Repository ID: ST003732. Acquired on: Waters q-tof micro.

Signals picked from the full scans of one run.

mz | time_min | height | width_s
758.223 | 5.58 | 2.4e3 | 3
759.226 | 5.58 | 2.1e3 | 2
760.230 | 5.58 | 1.7e3 | 1
838.672 | 5.59 | 1.5e3 | 2
760.216 | 5.59 | 1.5e3 | 2
784.595 | 5.59 | 3.5e3 | 1
848.656 | 5.59 | 2.4e3 | 2
763.598 | 5.59 | 1.6e3 | 6
732.557 | 5.59 | 1.5e3 | 5
892.680 | 5.59 | 8.5e3 | 9
747.572 | 5.59 | 6.9e3 | 3
813.595 | 5.59 | 5.0e3 | 6
551.379 | 5.59 | 2.6e3 | 5
820.587 | 5.59 | 2.1e3 | 3
790.655 | 5.59 | 1.5e3 | 2
864.612 | 5.60 | 5.4e3 | 5
795.635 | 5.60 | 4.4e3 | 3
667.508 | 5.60 | 3.6e3 | 1
835.663 | 5.60 | 3.4e3 | 1
651.532 | 5.60 | 2.8e3 | 3
846.635 | 5.60 | 9.9e3 | 2
630.555 | 5.60 | 2.5e3 | 2
628.373 | 5.60 | 2.1e3 | 3
804.581 | 5.61 | 3.0e3 | 2
629.574 | 5.61 | 1.6e3 | 2
804.592 | 5.61 | 4.2e3 | 2
890.662 | 5.61 | 3.9e3 | 2
804.651 | 5.61 | 1.9e3 | 1
603.530 | 5.61 | 1.6e3 | 1
788.602 | 5.62 | 9.0e3 | 1
184.074 | 5.62 | 4.8e3 | 3
629.551 | 5.62 | 4.7e3 | 3
1157.408 | 5.62 | 1.4e3 | 2
748.901 | 5.62 | 5.7e3 | 2
806.674 | 5.62 | 4.7e3 | 3
749.064 | 5.62 | 2.0e3 | 2
854.571 | 5.62 | 1.7e3 | 4
1144.412 | 5.62 | 2.4e3 | 1
855.577 | 5.62 | 1.8e3 | 3
604.543 | 5.62 | 1.7e3 | 2
906.578 | 5.62 | 1.7e3 | 4
804.638 | 5.63 | 1.8e3 | 1
778.653 | 5.63 | 1.8e3 | 2
832.594 | 5.63 | 1.6e3 | 2
1157.431 | 5.63 | 1.5e3 | 1
788.598 | 5.63 | 9.2e3 | 2
794.640 | 5.63 | 4.9e3 | 3
603.537 | 5.63 | 2.6e3 | 2
866.663 | 5.64 | 9.7e3 | 4
625.517 | 5.64 | 1.6e3 | 3
808.626 | 5.64 | 2.0e3 | 3
888.647 | 5.64 | 2.0e3 | 3
812.596 | 5.64 | 9.8e3 | 6
809.646 | 5.64 | 1.5e3 | 1
833.688 | 5.64 | 1.4e3 | 5
551.883 | 5.64 | 1.4e3 | 4
788.674 | 5.65 | 2.4e3 | 2
880.676 | 5.65 | 2.2e3 | 3
828.577 | 5.65 | 1.9e3 | 2
746.621 | 5.65 | 2.5e3 | 2
795.626 | 5.65 | 1.4e3 | 1
509.496 | 5.66 | 1.7e3 | 1
579.536 | 5.66 | 1.5e3 | 3
746.605 | 5.66 | 5.8e3 | 2
549.488 | 5.66 | 1.4e3 | 2
509.489 | 5.66 | 1.4e3 | 3
709.517 | 5.67 | 7.3e3 | 2
802.573 | 5.67 | 6.0e3 | 2
862.667 | 5.67 | 3.9e3 | 3
758.579 | 5.67 | 2.0e3 | 4
794.597 | 5.67 | 1.8e3 | 3
784.578 | 5.67 | 1.4e3 | 3
828.680 | 5.67 | 7.5e3 | 3
693.543 | 5.67 | 6.9e3 | 2
688.587 | 5.67 | 5.5e3 | 3
840.637 | 5.67 | 3.8e3 | 4
721.501 | 5.67 | 2.1e3 | 2
834.627 | 5.67 | 1.6e3 | 1
820.586 | 5.67 | 8.3e3 | 3
768.590 | 5.67 | 6.9e3 | 2
818.646 | 5.67 | 5.6e3 | 2
842.566 | 5.67 | 2.4e3 | 4
783.585 | 5.67 | 2.3e3 | 2
646.607 | 5.67 | 1.4e3 | 1
829.685 | 5.68 | 3.9e3 | 2
841.651 | 5.68 | 2.8e3 | 2
575.500 | 5.68 | 2.3e3 | 2
657.578 | 5.68 | 2.2e3 | 3
840.665 | 5.68 | 2.0e3 | 3
846.655 | 5.68 | 1.5e3 | 1
788.615 | 5.68 | 5.4e3 | 6
832.662 | 5.68 | 3.2e3 | 2
690.601 | 5.68 | 3.1e3 | 2
535.508 | 5.68 | 2.0e3 | 3
774.541 | 5.68 | 1.8e3 | 2
725.393 | 5.68 | 1.5e3 | 2
848.649 | 5.68 | 3.7e3 | 2
852.685 | 5.68 | 2.2e3 | 2
646.546 | 5.68 | 2.2e3 | 2
655.526 | 5.68 | 1.4e3 | 2
734.571 | 5.69 | 6.7e3 | 5
752.556 | 5.69 | 6.7e3 | 5
732.576 | 5.69 | 6.6e3 | 2
721.510 | 5.69 | 2.6e3 | 3
783.564 | 5.69 | 1.7e3 | 2
791.570 | 5.69 | 2.1e3 | 3
772.601 | 5.69 | 1.8e3 | 3
668.604 | 5.69 | 1.5e3 | 6
854.664 | 5.69 | 4.2e3 | 3
874.633 | 5.69 | 4.2e3 | 3
803.660 | 5.69 | 3.0e3 | 3
645.538 | 5.70 | 6.0e3 | 5
789.624 | 5.70 | 2.2e3 | 3
944.708 | 5.71 | 1.7e3 | 4
876.691 | 5.71 | 1.7e3 | 4
392.292 | 5.71 | 1.6e3 | 3
666.602 | 5.72 | 4.9e3 | 4
622.550 | 5.72 | 3.5e3 | 3
706.558 | 5.72 | 2.3e3 | 3
840.574 | 5.72 | 2.1e3 | 2
1186.021 | 5.72 | 1.1e4 | 3
663.455 | 5.72 | 1.0e4 | 19
758.596 | 5.72 | 3.5e3 | 2
914.654 | 5.72 | 2.0e3 | 2
589.553 | 5.72 | 1.6e3 | 3
918.697 | 5.72 | 1.1e4 | 3
1160.006 | 5.72 | 3.7e3 | 2
853.683 | 5.72 | 1.8e3 | 2
621.545 | 5.73 | 9.0e3 | 4
569.514 | 5.73 | 5.1e3 | 2
825.663 | 5.73 | 3.3e3 | 3
840.625 | 5.73 | 2.9e3 | 1
850.656 | 5.73 | 7.2e3 | 3
341.304 | 5.73 | 7.2e3 | 5
803.685 | 5.73 | 3.7e3 | 1
914.660 | 5.73 | 2.6e3 | 3
342.304 | 5.73 | 1.5e3 | 3
1188.029 | 5.73 | 3.2e3 | 3
783.605 | 5.73 | 2.7e3 | 5
667.609 | 5.73 | 2.1e3 | 4
759.619 | 5.73 | 1.8e3 | 1
849.631 | 5.74 | 3.8e3 | 1
685.512 | 5.74 | 2.5e3 | 3
973.769 | 5.74 | 2.0e3 | 1
778.570 | 5.74 | 1.4e3 | 6
972.738 | 5.74 | 8.5e3 | 3
311.260 | 5.74 | 4.0e3 | 3
808.620 | 5.74 | 2.6e3 | 5
735.579 | 5.74 | 1.7e3 | 4
852.678 | 5.74 | 4.2e3 | 2
994.719 | 5.74 | 3.6e3 | 2
782.632 | 5.74 | 2.5e3 | 2
799.668 | 5.75 | 7.0e3 | 3
788.657 | 5.75 | 4.4e3 | 2
634.612 | 5.75 | 3.2e3 | 2
656.597 | 5.75 | 2.4e3 | 2
876.682 | 5.75 | 1.8e3 | 1
787.596 | 5.75 | 1.8e3 | 2
808.597 | 5.75 | 1.6e3 | 2
803.703 | 5.75 | 1.4e3 | 1
900.716 | 5.75 | 2.2e3 | 3
746.579 | 5.75 | 2.1e3 | 1
870.677 | 5.75 | 1.4e3 | 2
854.607 | 5.76 | 8.7e3 | 2
848.648 | 5.76 | 7.0e3 | 3
906.620 | 5.76 | 6.2e3 | 2
874.700 | 5.76 | 4.7e3 | 2
932.637 | 5.76 | 2.6e3 | 2
754.572 | 5.76 | 2.5e3 | 4
669.545 | 5.76 | 2.3e3 | 2
778.573 | 5.76 | 2.1e3 | 2
759.593 | 5.76 | 1.4e3 | 4
756.590 | 5.76 | 1.1e4 | 8
762.635 | 5.76 | 7.0e3 | 4
933.654 | 5.76 | 1.5e3 | 2
850.668 | 5.76 | 5.8e3 | 4
880.610 | 5.76 | 4.2e3 | 5
866.660 | 5.77 | 8.6e3 | 3
853.675 | 5.77 | 2.4e3 | 2
770.605 | 5.77 | 1.6e3 | 2
825.639 | 5.77 | 3.6e3 | 3
824.614 | 5.77 | 3.2e3 | 1
365.306 | 5.77 | 1.7e3 | 3
919.623 | 5.77 | 1.5e3 | 2
897.642 | 5.78 | 1.4e3 | 3
867.157 | 5.78 | 1.4e3 | 3
184.074 | 5.78 | 1.0e4 | 3
814.144 | 5.78 | 9.3e3 | 2
904.662 | 5.78 | 8.1e3 | 4
867.661 | 5.78 | 3.3e3 | 2
426.317 | 5.78 | 3.0e3 | 3
832.653 | 5.78 | 1.8e3 | 3
853.649 | 5.79 | 6.3e3 | 4
971.640 | 5.79 | 2.3e3 | 4
920.640 | 5.79 | 1.9e3 | 3
814.536 | 5.79 | 1.4e3 | 3
946.718 | 5.79 | 3.4e3 | 3
833.153 | 5.79 | 1.8e3 | 3
629.552 | 5.79 | 1.5e3 | 5
426.822 | 5.79 | 2.2e3 | 2
